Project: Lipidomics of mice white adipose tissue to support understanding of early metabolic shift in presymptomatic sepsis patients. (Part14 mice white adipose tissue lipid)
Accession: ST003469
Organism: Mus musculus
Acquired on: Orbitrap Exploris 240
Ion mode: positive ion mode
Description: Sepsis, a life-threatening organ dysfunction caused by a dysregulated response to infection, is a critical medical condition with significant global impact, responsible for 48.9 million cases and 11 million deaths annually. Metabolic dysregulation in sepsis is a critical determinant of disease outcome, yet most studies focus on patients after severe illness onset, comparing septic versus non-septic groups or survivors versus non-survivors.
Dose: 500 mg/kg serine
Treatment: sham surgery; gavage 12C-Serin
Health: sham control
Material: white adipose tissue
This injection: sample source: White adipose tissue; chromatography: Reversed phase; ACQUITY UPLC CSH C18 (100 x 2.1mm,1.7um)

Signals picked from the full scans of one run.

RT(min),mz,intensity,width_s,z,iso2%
3.28,408.368,1.7e5,20,-,-
3.28,566.463,1.4e5,3,-,-
3.28,952.578,1.4e5,13,-,-
3.28,512.448,1.4e5,5,-,-
3.29,447.099,1.1e6,4,1,21
3.29,575.105,5.8e5,4,1,40
3.29,559.131,5.6e5,4,1,37
3.29,413.267,3.1e5,3,-,-
3.29,415.037,3.1e5,4,-,-
3.29,440.358,1.7e5,42,-,-
3.29,429.240,1.4e5,3,-,-
3.30,503.108,9.7e5,4,1,27
3.30,524.130,6.9e5,4,1,29
3.30,778.210,5.4e5,5,-,-
3.30,507.103,4.8e5,4,1,34
3.30,779.211,4.5e5,4,1,38
3.30,527.403,1.9e5,5,2,-
3.30,282.905,1.8e5,30,-,-
3.30,505.086,1.4e5,7,-,-
3.31,611.168,9.7e5,4,1,46
3.31,521.118,9.5e5,3,1,33
3.31,656.226,9.0e5,4,1,37
3.31,631.195,7.1e5,4,1,-
3.31,568.192,4.9e5,4,1,43
3.31,633.149,2.5e5,4,1,28
3.31,649.124,2.4e5,6,1,41
3.31,570.457,2.4e5,39,-,-
3.31,431.068,2.2e5,5,1,-
3.31,684.257,2.0e5,8,1,-
3.31,452.394,1.9e5,43,-,-
3.31,701.193,1.7e5,8,-,-
3.31,637.469,1.6e5,5,-,-
3.31,361.366,1.6e5,32,-,-
3.32,526.431,2.4e5,44,-,-
3.32,764.159,1.5e5,3,1,38
3.32,672.242,1.5e5,5,-,-
3.33,688.161,2.2e5,5,-,-
3.33,505.390,1.5e5,4,2,-
3.33,522.436,1.3e5,3,-,-
3.35,371.316,6.9e5,3,1,-
3.35,393.298,2.5e5,4,-,-
3.35,263.237,1.9e5,5,-,-
3.35,295.263,1.7e5,3,-,-
3.35,840.162,1.5e5,4,-,-
3.35,259.190,1.5e5,3,-,-
3.35,444.405,1.3e5,3,-,-
3.37,595.157,1.9e5,4,1,-
3.37,841.160,1.3e5,4,-,-
3.38,468.389,2.1e5,27,-,-
3.41,452.446,6.6e5,5,1,-
3.43,340.284,3.1e5,3,2,-
3.43,778.210,2.8e5,5,1,70
3.44,679.562,1.7e5,4,1,-
3.45,297.082,1.1e6,4,-,-
3.45,355.070,7.9e5,4,1,18
3.45,299.062,5.1e5,5,-,-
3.45,461.151,3.2e5,4,1,22
3.45,298.082,2.8e5,3,-,-
3.45,759.566,2.5e5,5,1,-
3.45,506.209,2.3e5,3,-,-
3.45,281.051,2.0e5,4,-,-
3.45,499.107,2.0e5,3,1,-
3.46,656.226,1.2e6,3,1,21
3.46,684.258,4.0e5,3,1,-
3.46,611.167,3.6e5,3,-,-
3.46,633.147,2.4e5,3,-,-
3.46,613.168,1.9e5,4,-,-
3.46,299.078,1.5e5,5,-,-
3.46,447.099,1.4e5,3,1,-
3.47,593.158,1.2e6,3,1,23
3.47,431.068,9.2e5,3,1,26
3.47,521.118,9.2e5,4,1,27
3.47,670.242,5.3e5,4,1,-
3.47,429.089,3.3e5,4,1,26
3.47,649.124,3.2e5,3,1,-
3.47,612.166,2.6e5,4,-,-
3.47,214.918,1.7e5,30,-,-
3.47,503.108,1.7e5,5,-,-
3.47,894.221,1.5e5,4,1,85
3.47,860.667,1.4e5,3,-,-
3.47,886.189,1.4e5,4,1,50
3.49,658.203,1.7e6,4,1,42
3.49,595.134,1.0e6,4,1,40
3.49,672.218,6.8e5,4,1,38
3.49,635.127,6.0e5,4,1,41
3.49,651.102,5.4e5,4,1,49
3.49,686.233,2.6e5,3,1,54
3.49,875.294,2.3e5,4,1,57
3.49,523.094,2.0e5,4,1,33
3.50,694.400,2.8e5,3,-,-
3.53,512.467,3.8e5,4,1,-
3.54,558.404,1.9e5,3,-,-
3.55,690.140,2.9e5,3,1,39
3.57,584.451,4.8e5,4,1,-
3.58,546.407,1.7e6,3,1,8
3.58,473.318,9.2e5,4,1,-
3.58,518.375,3.0e5,4,1,-
3.58,470.368,1.5e5,42,-,-
3.58,682.515,1.4e5,5,-,-
3.58,532.391,1.4e5,3,-,-
